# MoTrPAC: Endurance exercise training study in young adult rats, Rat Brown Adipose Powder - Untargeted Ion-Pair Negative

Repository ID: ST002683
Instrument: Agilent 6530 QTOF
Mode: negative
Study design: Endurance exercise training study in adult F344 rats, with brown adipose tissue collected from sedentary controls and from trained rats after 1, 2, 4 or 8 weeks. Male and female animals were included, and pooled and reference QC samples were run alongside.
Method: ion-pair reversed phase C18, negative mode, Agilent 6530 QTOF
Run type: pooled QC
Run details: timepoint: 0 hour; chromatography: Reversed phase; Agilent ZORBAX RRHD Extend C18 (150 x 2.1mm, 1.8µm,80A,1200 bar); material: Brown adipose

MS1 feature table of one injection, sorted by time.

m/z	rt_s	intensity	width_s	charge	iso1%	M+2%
739.042	815	4.8e3	52	-	-	-
532.111	815	4.2e3	4	-	-	-
583.019	815	4.0e3	17	-	-	-
551.013	815	3.7e3	25	-	-	-
557.013	815	3.6e3	12	-	-	-
591.017	815	3.4e3	20	-	-	-
656.046	815	3.0e3	47	-	-	-
766.053	815	2.9e3	15	-	-	-
469.002	815	2.7e3	20	-	-	-
826.045	815	2.7e3	23	-	-	-
788.063	815	2.6e3	22	-	-	-
525.007	815	2.3e3	15	-	-	-
796.052	815	2.2e3	33	-	-	-
669.031	816	5.0e3	58	-	-	-
510.129	816	5.0e3	5	-	-	-
647.026	816	4.7e3	21	-	-	-
689.034	816	4.2e3	22	-	-	-
791.047	816	4.1e3	39	-	-	-
726.042	816	3.5e3	43	-	-	-
678.041	816	3.3e3	46	-	-	-
664.037	816	3.1e3	15	-	-	-
612.031	816	3.1e3	15	-	-	-
738.045	816	3.0e3	34	-	-	-
704.046	816	2.9e3	43	-	-	-
686.046	816	2.7e3	11	-	-	-
493.004	816	2.7e3	17	-	-	-
800.058	816	2.4e3	29	-	-	-
655.018	817	4.5e3	18	-	-	-
789.046	817	4.1e3	44	-	-	-
607.021	817	3.5e3	13	-	-	-
571.013	817	3.4e3	17	1	54	-
682.037	817	3.3e3	20	-	-	-
778.055	817	2.9e3	10	-	-	-
756.050	817	2.9e3	43	-	-	-
157.124	817	2.3e3	5	-	-	-
806.056	817	2.2e3	18	-	-	-
540.362	818	1.1e4	5	-	-	-
445.199	818	5.5e3	5	-	-	-
473.268	818	4.3e3	5	-	-	-
545.014	818	3.8e3	13	1	39	74
710.043	818	3.5e3	32	-	-	-
609.029	818	3.5e3	6	-	-	-
577.016	818	3.5e3	16	-	-	-
730.044	818	2.9e3	31	-	-	-
750.051	818	2.8e3	38	-	-	-
700.036	818	2.6e3	23	-	-	-
664.355	818	2.3e3	6	-	-	-
822.060	818	2.2e3	24	-	-	-
996.741	819	1.1e4	18	-	-	-
728.042	819	3.2e3	46	-	-	-
688.042	819	3.2e3	13	-	-	-
716.046	819	3.0e3	32	-	-	-
674.044	819	3.0e3	35	-	-	-
740.054	819	2.6e3	10	-	-	-
770.050	819	2.6e3	24	-	-	-
682.027	819	2.4e3	12	-	-	-
652.028	819	2.3e3	20	-	-	-
650.039	819	2.3e3	7	-	-	-
837.065	819	2.2e3	8	1	82	-
629.022	820	3.7e3	15	-	-	-
430.292	820	3.5e3	6	-	-	-
834.056	820	2.8e3	26	-	-	-
559.011	820	2.7e3	16	-	-	-
780.053	820	2.7e3	22	-	-	-
487.002	820	2.7e3	14	-	-	-
539.008	820	2.7e3	14	-	-	-
362.159	821	9.1e3	5	-	-	-
359.185	821	4.9e3	4	-	-	-
680.037	821	3.4e3	33	-	-	-
616.025	821	2.6e3	8	-	-	-
794.058	821	2.5e3	46	-	-	-
1081.719	822	8.1e3	53	-	-	-
1166.696	822	7.1e3	43	-	-	-
712.044	822	3.1e3	42	-	-	-
722.045	822	3.1e3	31	-	-	-
784.057	822	2.7e3	27	-	-	-
786.054	822	2.5e3	48	-	-	-
826.044	822	2.5e3	19	-	-	-
868.064	823	4.9e3	32	-	-	-
720.045	823	2.8e3	28	-	-	-
754.053	823	2.8e3	46	-	-	-
724.046	823	2.8e3	23	-	-	-
529.007	823	2.8e3	9	-	-	-
804.057	823	2.4e3	37	-	-	-
808.058	823	2.2e3	37	-	-	-
662.030	824	3.0e3	14	-	-	-
541.004	824	2.8e3	14	-	-	-
569.010	824	2.7e3	13	-	-	-
589.014	824	2.5e3	15	-	-	-
674.037	824	2.4e3	13	-	-	-
802.057	824	2.4e3	39	-	-	-
778.054	824	2.3e3	15	-	-	-
537.343	825	1.0e4	5	1	35	-
746.042	825	3.0e3	37	-	-	-
783.069	825	2.9e3	16	-	-	-
790.053	825	2.5e3	15	-	-	-
798.060	825	2.4e3	11	-	-	-
830.060	825	2.4e3	19	-	-	-
602.016	825	2.4e3	14	-	-	-
788.053	825	2.3e3	17	-	-	-
